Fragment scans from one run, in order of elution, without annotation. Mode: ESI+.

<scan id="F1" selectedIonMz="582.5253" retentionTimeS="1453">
<x>441.995 442.978 525.213 526.220 527.217</x>
<abundance>999 42 35 168 21</abundance>
</scan>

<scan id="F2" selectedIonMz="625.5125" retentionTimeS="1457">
<x>95.086 105.070 109.101 135.116 163.106 184.073 302.941 303.950 314.210 330.201 334.237 341.302 342.305 344.193 360.120 362.206 398.966 458.379 484.371 527.388 585.014 594.791</x>
<abundance>637 722 549 655 505 929 483 420 443 583 999 707 569 628 568 457 455 482 825 445 534 425</abundance>
</scan>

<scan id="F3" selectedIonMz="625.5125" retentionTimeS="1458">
<x>286.154 302.105 313.147 339.218 341.372 345.247 358.254 360.179 385.670 447.317 454.831 483.858 485.503 508.443 528.429 546.542 559.602 564.636 566.164 568.368 607.693 608.417</x>
<abundance>395 547 230 676 389 193 678 541 280 269 552 299 902 367 467 547 325 195 212 212 241 999</abundance>
</scan>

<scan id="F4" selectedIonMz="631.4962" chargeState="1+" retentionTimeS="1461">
<x>94.026 150.088 180.099 194.115 206.115 207.118 208.130 220.130 221.136 234.146 236.125 248.125 250.141 262.140 318.240 320.255 334.234 336.249 349.247 350.229 363.260 631.500</x>
<abundance>16 13 15 80 280 22 99 283 29 30 46 14 484 14 160 59 162 21 18 27 19 999</abundance>
</scan>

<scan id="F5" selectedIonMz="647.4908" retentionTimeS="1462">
<x>136.073 150.089 180.099 194.114 206.114 208.094 209.102 220.130 223.117 238.104 266.134 280.151 318.239 320.255 334.235 337.209 350.229 351.224 352.244 366.268 505.359 647.495</x>
<abundance>94 67 516 232 668 90 999 601 278 101 193 121 530 322 124 192 438 909 78 73 110 633</abundance>
</scan>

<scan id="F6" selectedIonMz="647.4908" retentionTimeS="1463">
<x>307.011 318.222 320.273 350.362 365.439 366.285 367.206 427.405 446.405 458.403 494.558 502.304 545.316 547.507 548.499 549.886 573.279 586.329 587.379 629.391 630.649 645.118</x>
<abundance>189 272 272 251 389 420 692 217 219 196 290 284 256 261 141 411 141 161 230 999 865 244</abundance>
</scan>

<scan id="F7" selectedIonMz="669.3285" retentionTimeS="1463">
<x>147.117 175.015 181.026 189.031 227.046 239.046 241.062 245.093 257.057 283.109 295.109 297.124 313.120 327.135 339.171 353.188 369.182 383.197 501.143 557.206 613.268 669.330</x>
<abundance>15 17 272 45 41 16 24 97 22 151 14 18 380 16 27 30 999 34 52 502 647 203</abundance>
</scan>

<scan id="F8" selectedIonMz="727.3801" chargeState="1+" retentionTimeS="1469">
<x>183.990 185.026 389.268 471.389 536.925 547.469 585.493 586.486 594.394 606.548 628.490 629.610 666.609 668.484 669.750 682.300 683.410 684.509 705.195 708.513 709.501 710.422</x>
<abundance>999 51 24 21 22 26 55 29 21 41 222 201 28 31 118 51 63 44 24 63 125 28</abundance>
</scan>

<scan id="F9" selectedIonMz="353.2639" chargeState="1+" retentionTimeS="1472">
<x>88.011 111.076 135.113 136.165 137.088 151.199 152.120 153.165 167.085 179.226 193.004 207.196 273.087 275.218 281.279 283.310 293.142 297.253 309.268 317.387 324.959 336.286</x>
<abundance>306 332 280 201 472 392 414 380 301 372 208 282 266 394 678 279 999 343 144 720 408 491</abundance>
</scan>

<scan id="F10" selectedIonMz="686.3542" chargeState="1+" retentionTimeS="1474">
<x>184.932 239.165 286.198 327.277 400.961 405.292 406.248 465.206 468.480 503.802 546.513 588.557 602.392 603.488 615.139 626.235 627.464 630.396 643.513 650.596 667.518 668.568</x>
<abundance>142 138 264 253 183 289 219 127 222 363 230 162 149 229 157 150 999 720 404 332 279 707</abundance>
</scan>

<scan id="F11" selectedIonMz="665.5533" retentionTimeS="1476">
<x>329.400 345.197 381.438 409.278 433.364 465.347 476.344 486.474 491.575 517.311 549.716 553.565 567.339 578.337 580.397 585.541 591.512 592.316 609.556 622.401 643.222 647.430</x>
<abundance>182 240 293 185 243 162 222 235 253 223 157 170 407 257 360 274 205 188 999 714 177 201</abundance>
</scan>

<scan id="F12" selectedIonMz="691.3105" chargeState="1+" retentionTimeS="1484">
<x>184.067 672.661</x>
<abundance>999 987</abundance>
</scan>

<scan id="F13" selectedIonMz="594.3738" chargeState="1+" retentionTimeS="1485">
<x>142.015 172.067 184.063 237.287 338.284 339.992 341.268 392.342 440.355 453.419 464.314 466.472 482.275 482.968 524.318 538.280 540.408 549.466 557.613 575.685 576.459 577.392</x>
<abundance>22 42 31 50 104 245 939 109 75 67 219 21 999 43 46 25 23 22 23 248 243 29</abundance>
</scan>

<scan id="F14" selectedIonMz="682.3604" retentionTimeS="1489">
<x>307.303 341.874 435.223 441.441 449.295 463.287 481.382 491.436 510.341 510.978 515.575 555.245 575.358 584.378 595.305 621.789 624.501 636.704 638.441 650.455 663.743 664.590</x>
<abundance>54 76 53 76 113 67 85 63 999 68 54 70 83 123 158 52 78 67 56 119 178 360</abundance>
</scan>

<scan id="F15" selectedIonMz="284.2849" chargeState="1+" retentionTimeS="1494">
<x>128.094 138.145 143.112 151.107 152.098 157.154 164.176 165.175 169.209 185.173 199.228 200.205 213.230 214.133 224.220 228.288 247.295 248.271 249.182 265.278 266.226 267.215</x>
<abundance>17 18 17 14 22 28 17 27 19 19 19 18 31 20 15 18 71 127 507 15 163 999</abundance>
</scan>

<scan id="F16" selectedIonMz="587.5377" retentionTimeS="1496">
<x>253.089 313.222 341.250 383.006 387.061 392.342 425.469 447.397 485.537 489.293 499.355 515.456 516.406 523.001 531.241 544.264 545.317 551.404 552.466 555.586 569.337 570.338</x>
<abundance>120 180 117 175 155 550 131 193 124 999 176 209 160 126 452 149 560 196 130 156 620 730</abundance>
</scan>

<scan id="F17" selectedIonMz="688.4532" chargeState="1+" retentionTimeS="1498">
<x>163.093 184.012 190.149 341.420 349.248 357.248 376.457 409.214 422.301 462.289 470.160 509.296 573.557 599.582 601.455 603.355 629.577 637.475 642.663 645.285 656.485 670.484</x>
<abundance>64 999 68 95 96 86 74 204 111 105 172 69 88 101 163 112 67 85 128 147 61 65</abundance>
</scan>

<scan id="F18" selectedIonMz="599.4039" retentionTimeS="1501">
<x>219.174 220.177 221.180 313.272 344.200 353.189 400.660 418.866 444.824</x>
<abundance>875 999 403 26 68 24 26 18 23</abundance>
</scan>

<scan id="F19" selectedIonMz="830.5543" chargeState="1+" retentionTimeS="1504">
<x>183.977 478.331 489.494 496.351 611.512 629.583 644.505 645.628 672.474 673.499 689.519 690.478 743.460 794.537 795.739 812.563 813.532</x>
<abundance>254 18 15 22 16 33 29 17 126 24 25 15 22 342 10 999 36</abundance>
</scan>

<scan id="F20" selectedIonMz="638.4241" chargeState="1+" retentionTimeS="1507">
<x>128.952 165.030 194.021 218.118 283.279 298.083 337.023 338.022 341.305 353.187 354.190 372.119 393.086 394.088 398.133 470.124 525.178 526.181 540.406 558.409 581.238 582.241</x>
<abundance>18 31 74 38 17 65 60 25 20 94 137 73 101 88 36 39 124 417 36 21 140 999</abundance>
</scan>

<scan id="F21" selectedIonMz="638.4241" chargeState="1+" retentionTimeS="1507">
<x>298.062 354.214 372.079 526.343 553.268 558.544 560.025 581.305 582.273 583.424 620.359</x>
<abundance>48 39 40 70 19 14 10 195 999 36 41</abundance>
</scan>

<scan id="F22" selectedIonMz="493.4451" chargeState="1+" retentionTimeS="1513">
<x>219.194 255.194 264.015 285.022 304.174 327.096 375.233 403.405 404.989 409.040 410.966 421.318 433.082 435.446 437.393 439.451 443.917 448.442 450.155 451.373 461.317 475.438</x>
<abundance>100 125 144 150 105 127 188 222 195 176 89 816 147 203 96 134 223 94 160 105 270 999</abundance>
</scan>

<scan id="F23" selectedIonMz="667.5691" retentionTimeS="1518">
<x>244.068 313.015 328.213 435.465 509.458 525.447 526.423 538.490 553.558 557.408 567.153 569.718 570.636 581.260 603.417 607.218 608.334 611.612 614.705 631.585 632.306 649.383</x>
<abundance>122 77 81 106 125 82 260 73 95 113 113 76 116 123 70 248 132 337 82 105 71 999</abundance>
</scan>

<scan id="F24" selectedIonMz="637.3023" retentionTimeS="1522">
<x>337.022 353.187 393.085 469.117 525.179 581.241 637.300</x>
<abundance>17 11 71 23 272 999 221</abundance>
</scan>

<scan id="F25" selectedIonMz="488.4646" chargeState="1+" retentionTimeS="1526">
<x>206.142 249.138 263.231 282.274 283.297 334.362 348.260 349.359 404.283 405.268 406.250 425.314 427.345 428.255 432.241 443.160 445.227 446.268 470.331 471.322 472.308 472.920</x>
<abundance>25 29 27 47 23 19 37 23 23 85 100 23 99 29 37 74 999 184 80 564 536 32</abundance>
</scan>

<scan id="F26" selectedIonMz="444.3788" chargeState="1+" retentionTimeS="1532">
<x>177.036 203.244 239.206 311.209 318.357 323.281 325.170 327.223 339.245 353.371 358.999 360.181 370.456 381.247 384.242 399.270 400.223 403.937 413.458 426.361 427.373 429.107</x>
<abundance>62 42 37 228 100 61 50 48 63 73 40 43 49 574 57 999 119 61 38 331 630 68</abundance>
</scan>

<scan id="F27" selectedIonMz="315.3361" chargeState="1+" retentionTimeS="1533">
<x>111.099 163.116 167.066 185.202 187.186 189.202 191.224 209.091 212.197 213.160 240.263 241.197 245.188 251.109 255.249 259.249 271.212 273.231 279.256 281.107 297.264 298.276</x>
<abundance>114 139 157 210 278 189 245 145 98 147 99 660 280 103 317 152 140 391 118 146 999 361</abundance>
</scan>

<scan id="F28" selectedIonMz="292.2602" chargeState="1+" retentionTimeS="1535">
<x>134.102 149.103 163.068 170.117 177.032 180.165 184.109 195.078 204.088 205.142 215.069 222.034 232.121 232.995 234.745 239.203 248.230 257.240 258.721 264.118 274.205 275.179</x>
<abundance>79 49 100 221 56 57 60 53 50 47 49 181 112 50 125 59 65 417 54 75 958 999</abundance>
</scan>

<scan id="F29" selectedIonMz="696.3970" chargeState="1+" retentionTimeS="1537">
<x>191.146 381.196 431.356 474.314 488.301 489.276 490.274 491.833 492.471 506.325 528.358 555.480 584.401 598.580 611.236 633.610 638.406 640.439 653.364 673.779 678.469 679.393</x>
<abundance>79 35 85 73 59 51 159 36 121 139 62 165 56 40 65 39 147 383 194 77 999 98</abundance>
</scan>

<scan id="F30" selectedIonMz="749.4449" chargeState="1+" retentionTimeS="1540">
<x>311.186 334.355 385.325 465.921 538.877 605.625 608.515 621.451 628.460 629.571 649.389 650.557 651.604 664.431 674.676 689.592 690.671 706.559 716.692 730.725 731.834 740.349</x>
<abundance>85 108 75 87 72 407 129 91 72 100 117 659 619 118 72 114 92 119 140 430 222 999</abundance>
</scan>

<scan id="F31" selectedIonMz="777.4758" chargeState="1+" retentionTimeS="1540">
<x>98.957 128.952 135.080 150.919 184.073 191.142 193.237 296.730 421.876 476.491 628.416 648.147 700.119 777.473</x>
<abundance>32 65 72 32 143 999 46 35 34 43 47 42 38 109</abundance>
</scan>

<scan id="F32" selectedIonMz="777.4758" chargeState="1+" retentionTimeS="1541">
<x>321.286 377.239 422.283 462.337 463.507 473.126 504.204 508.332 528.276 584.418 634.582 636.661 640.373 679.629 692.482 694.832 695.688 696.393 698.452 714.338 759.578 760.476</x>
<abundance>51 49 48 50 89 46 63 60 57 51 42 85 180 56 45 71 67 999 62 78 208 50</abundance>
</scan>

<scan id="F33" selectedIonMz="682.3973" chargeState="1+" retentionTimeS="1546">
<x>165.031 241.062 297.124 353.187 525.216 581.278 637.340</x>
<abundance>33 18 37 410 104 612 999</abundance>
</scan>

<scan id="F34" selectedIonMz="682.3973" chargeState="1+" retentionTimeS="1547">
<x>232.070 244.202 274.002 288.113 342.105 359.024 377.286 378.252 435.207 441.295 444.210 459.380 544.390 552.704 583.265 584.443 595.282 625.642 626.445 637.393 640.440 664.393</x>
<abundance>34 47 36 26 35 53 96 46 38 48 34 36 35 29 27 71 50 31 27 999 50 88</abundance>
</scan>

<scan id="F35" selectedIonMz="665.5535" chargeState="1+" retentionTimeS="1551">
<x>307.336 325.114 345.252 353.333 362.184 369.375 465.342 469.185 517.073 525.160 526.297 541.417 567.418 580.951 586.594 606.404 607.259 609.337 610.226 623.424 647.526 648.651</x>
<abundance>36 44 21 52 34 16 22 45 66 186 18 25 46 44 20 13 20 999 142 38 39 43</abundance>
</scan>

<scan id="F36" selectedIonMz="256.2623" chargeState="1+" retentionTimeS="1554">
<x>88.115 100.126 102.028 111.004 121.018 128.062 130.111 135.163 144.043 161.095 172.133 177.179 196.181 197.019 214.184 221.262 238.227 238.990</x>
<abundance>999 129 892 70 155 43 91 169 41 113 472 409 89 62 170 226 676 398</abundance>
</scan>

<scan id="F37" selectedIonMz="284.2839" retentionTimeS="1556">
<x>125.152 137.142 142.142 150.189 152.091 157.112 166.125 171.124 179.206 185.202 192.201 199.138 200.240 213.268 227.231 228.274 247.194 248.230 249.208 265.300 266.240 267.247</x>
<abundance>20 18 22 24 22 26 19 28 19 36 25 31 18 30 27 27 61 302 465 19 569 999</abundance>
</scan>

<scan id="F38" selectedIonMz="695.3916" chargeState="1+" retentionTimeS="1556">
<x>109.101 133.084 148.958 164.990 169.122 184.073 220.041 287.226 292.226 342.313 353.187 357.197 498.924 525.214 555.169 581.277 596.433 637.340</x>
<abundance>18 19 15 15 19 109 15 18 56 16 151 16 15 39 17 385 25 999</abundance>
</scan>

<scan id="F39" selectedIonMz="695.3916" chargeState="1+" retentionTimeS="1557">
<x>293.191 324.228 355.116 379.294 411.185 428.179 483.459 505.373 506.563 524.529 547.315 570.593 596.398 609.109 609.941 622.521 637.438 639.503 648.530 652.426 676.561 677.355</x>
<abundance>77 105 150 101 140 120 96 170 114 84 82 67 90 87 158 180 999 88 88 110 123 95</abundance>
</scan>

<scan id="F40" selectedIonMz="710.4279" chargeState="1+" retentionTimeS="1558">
<x>107.928 109.101 121.064 131.085 147.078 171.116 173.096 184.073 189.127 258.322 264.268 303.294 327.228 339.292 353.187 455.948 525.215 569.419 581.277 625.445 637.341 710.432</x>
<abundance>15 15 22 21 15 40 26 40 62 15 23 15 20 27 202 15 53 111 431 19 999 96</abundance>
</scan>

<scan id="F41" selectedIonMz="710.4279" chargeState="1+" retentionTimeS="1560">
<x>327.245 397.468 456.151 568.133 569.415 586.417 587.454 589.622 612.434 625.501 637.312 638.162 638.803 639.495 652.322 654.399 678.560 691.511 692.551 698.741 708.676</x>
<abundance>17 11 12 12 28 23 16 21 17 35 999 20 16 11 22 12 22 11 32 18 22</abundance>
</scan>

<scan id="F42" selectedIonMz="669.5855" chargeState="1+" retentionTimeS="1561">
<x>311.318 313.199 344.104 365.980 388.414 401.852 403.163 404.099 471.231 481.383 486.580 531.453 553.469 571.575 589.577 608.218 609.314 613.388 625.379 637.284 640.356 651.617</x>
<abundance>192 397 224 359 234 386 657 186 289 322 223 220 207 612 199 267 287 999 211 308 382 610</abundance>
</scan>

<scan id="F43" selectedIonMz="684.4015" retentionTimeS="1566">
<x>266.999 271.100 341.153 427.302 429.105 443.105 453.414 496.258 527.921 543.394 560.486 621.799 625.525 626.463 627.362 628.328 629.005 638.600 639.428 641.433 666.452 684.407</x>
<abundance>38 29 86 46 330 36 27 92 45 472 29 42 27 58 41 158 79 141 999 87 164 698</abundance>
</scan>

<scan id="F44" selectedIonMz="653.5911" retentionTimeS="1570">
<x>280.310 284.835 298.245 316.236 369.153 396.406 413.254 468.375 481.344 507.362 510.332 515.578 529.411 568.322 579.354 593.836 594.905 595.608 596.394 597.210 635.551 636.473</x>
<abundance>132 157 405 999 141 146 141 244 106 120 130 136 112 213 106 160 117 166 125 594 673 160</abundance>
</scan>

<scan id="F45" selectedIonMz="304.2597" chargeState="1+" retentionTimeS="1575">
<x>89.118 131.081 149.178 157.068 183.175 188.156 208.109 211.099 217.174 219.953 221.061 224.208 230.069 235.249 245.254 259.056 262.040 268.991 286.209 287.238 295.301 304.259</x>
<abundance>30 15 39 25 29 22 68 57 53 22 19 25 29 44 62 14 29 188 402 495 20 999</abundance>
</scan>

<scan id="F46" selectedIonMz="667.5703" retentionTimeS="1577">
<x>278.317 279.274 351.013 399.327 429.349 443.382 496.335 547.457 567.770 572.514 579.338 582.461 588.838 609.446 610.344 612.554 621.471 622.316 624.562 632.882 649.511 650.993</x>
<abundance>174 107 117 116 178 344 135 189 102 114 213 507 85 999 300 97 93 179 186 156 539 270</abundance>
</scan>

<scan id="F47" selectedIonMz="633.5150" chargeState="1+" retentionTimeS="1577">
<x>95.085 109.100 111.116 123.117 135.116 150.088 165.112 194.114 206.114 207.997 208.130 219.174 220.130 318.239 320.255 336.250 338.265 491.377 492.372 583.437 588.371 633.516</x>
<abundance>39 24 18 16 15 13 15 646 28 13 24 110 999 112 169 131 13 31 15 12 18 376</abundance>
</scan>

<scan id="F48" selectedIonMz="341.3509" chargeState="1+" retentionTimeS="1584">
<x>109.077 125.104 169.122 179.194 182.984 193.128 231.185 241.160 241.778 253.226 257.324 265.128 267.210 269.171 276.196 278.191 281.328 295.284 296.362 310.205 313.337 323.257</x>
<abundance>243 267 156 208 140 120 210 124 181 515 155 162 417 293 211 152 124 169 480 303 418 999</abundance>
</scan>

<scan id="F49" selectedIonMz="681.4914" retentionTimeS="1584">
<x>223.139 256.241 273.917 295.699 309.177 333.799 341.386 342.139 355.950 399.789 473.991 515.845 538.321 540.442 546.865 573.528 638.428 649.522 651.026 663.403 665.025 672.960</x>
<abundance>52 56 49 58 46 46 123 46 54 65 45 45 70 114 126 46 72 100 67 553 80 999</abundance>
</scan>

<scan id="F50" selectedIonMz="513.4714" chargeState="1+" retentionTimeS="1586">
<x>229.990 269.230 305.099 334.267 385.877 404.427 413.821 423.851 430.138 431.047 432.332 439.324 441.432 450.453 453.410 455.355 457.216 463.472 467.512 471.187 495.393 496.304</x>
<abundance>379 158 223 196 155 315 212 189 197 335 199 290 236 363 254 276 560 344 254 178 999 791</abundance>
</scan>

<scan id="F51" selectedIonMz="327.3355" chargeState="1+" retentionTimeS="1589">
<x>98.882 98.984 106.847 131.832 164.919 174.993 233.035 247.174 273.930 282.279</x>
<abundance>82 999 122 112 165 129 268 93 91 150</abundance>
</scan>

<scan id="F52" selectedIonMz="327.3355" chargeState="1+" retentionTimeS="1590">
<x>123.085 133.116 153.116 169.087 191.111 203.047 205.100 207.064 209.060 210.169 229.146 250.930 253.198 255.240 269.144 281.218 282.148 283.126 285.104 297.354 309.248 310.300</x>
<abundance>51 42 39 32 72 35 47 56 52 47 47 999 35 79 47 398 70 44 67 38 390 79</abundance>
</scan>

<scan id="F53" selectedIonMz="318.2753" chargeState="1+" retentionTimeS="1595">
<x>114.029 137.133 150.093 177.136 191.155 207.169 208.982 233.131 255.184 262.260 262.983 272.935 274.055 290.321 300.274</x>
<abundance>55 137 65 72 107 249 568 131 126 98 107 145 165 150 999</abundance>
</scan>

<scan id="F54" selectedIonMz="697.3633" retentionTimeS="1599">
<x>120.966 525.181 556.404 577.517 581.240 596.298 599.500 637.303 638.309 652.360</x>
<abundance>43 49 15 130 43 17 149 999 76 38</abundance>
</scan>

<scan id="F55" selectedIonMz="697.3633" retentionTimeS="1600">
<x>310.358 341.363 404.713 501.042 548.543 556.457 570.292 573.404 577.572 599.487 600.387 612.271 613.389 621.459 637.258 638.193 652.302 654.496 665.520 678.562 679.621 681.288</x>
<abundance>31 39 52 30 32 69 40 29 136 999 33 36 31 31 568 160 55 45 54 30 86 32</abundance>
</scan>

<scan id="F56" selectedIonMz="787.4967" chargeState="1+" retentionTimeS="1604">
<x>110.060 184.073 204.057 205.059 219.175 221.083 222.087 233.084 239.093 287.093 288.098 305.105 341.304 342.308 375.219 505.397 548.333 549.338 628.392 646.402 726.369 769.416</x>
<abundance>152 223 166 55 107 999 421 46 65 94 69 45 227 273 48 45 50 66 77 254 474 58</abundance>
</scan>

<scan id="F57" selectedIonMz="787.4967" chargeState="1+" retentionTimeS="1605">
<x>204.189 219.041 221.066 222.004 239.099 240.116 367.257 468.177 521.204 524.424 548.394 549.366 646.442 664.375 689.514 729.831 742.205 743.472 744.403 755.461 769.455 770.478</x>
<abundance>28 30 104 50 42 42 36 24 29 68 250 505 64 32 56 27 23 29 112 34 999 79</abundance>
</scan>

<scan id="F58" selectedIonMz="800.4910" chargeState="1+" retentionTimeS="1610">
<x>184.154 221.046 239.055 408.202 472.463 482.358 489.413 490.943 516.262 562.410 563.123 579.412 659.661 677.609 699.634 713.472 741.458 757.577 764.612 782.453 783.522 800.484</x>
<abundance>30 72 38 22 30 22 33 46 51 515 35 47 60 54 25 60 64 115 40 999 137 226</abundance>
</scan>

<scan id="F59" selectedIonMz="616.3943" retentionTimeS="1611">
<x>320.328 332.259 349.994 392.271 448.287 475.456 502.406 531.314 571.949 573.251 582.381 597.596 598.571 599.460</x>
<abundance>215 260 358 999 194 256 296 182 179 270 191 394 627 152</abundance>
</scan>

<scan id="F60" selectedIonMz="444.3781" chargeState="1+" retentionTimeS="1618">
<x>100.109 180.182 219.020 307.197 311.305 314.111 318.316 324.209 337.141 359.030 360.178 388.295 390.288 398.427 399.306 402.448 403.227 425.887 426.495 427.314 429.156 444.377</x>
<abundance>58 51 58 90 114 64 62 97 49 82 179 107 74 147 159 94 103 162 462 421 199 999</abundance>
</scan>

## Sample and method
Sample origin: Mus musculus
MS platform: LTQ Orbitrap Velos
Treatment: mock (PBS)
Time: 6 days
Material: brain cortex
Extract: MPLEx chloroform/methanol, lipid phase
Method: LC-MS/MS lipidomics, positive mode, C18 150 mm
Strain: C57BL/6J
Project: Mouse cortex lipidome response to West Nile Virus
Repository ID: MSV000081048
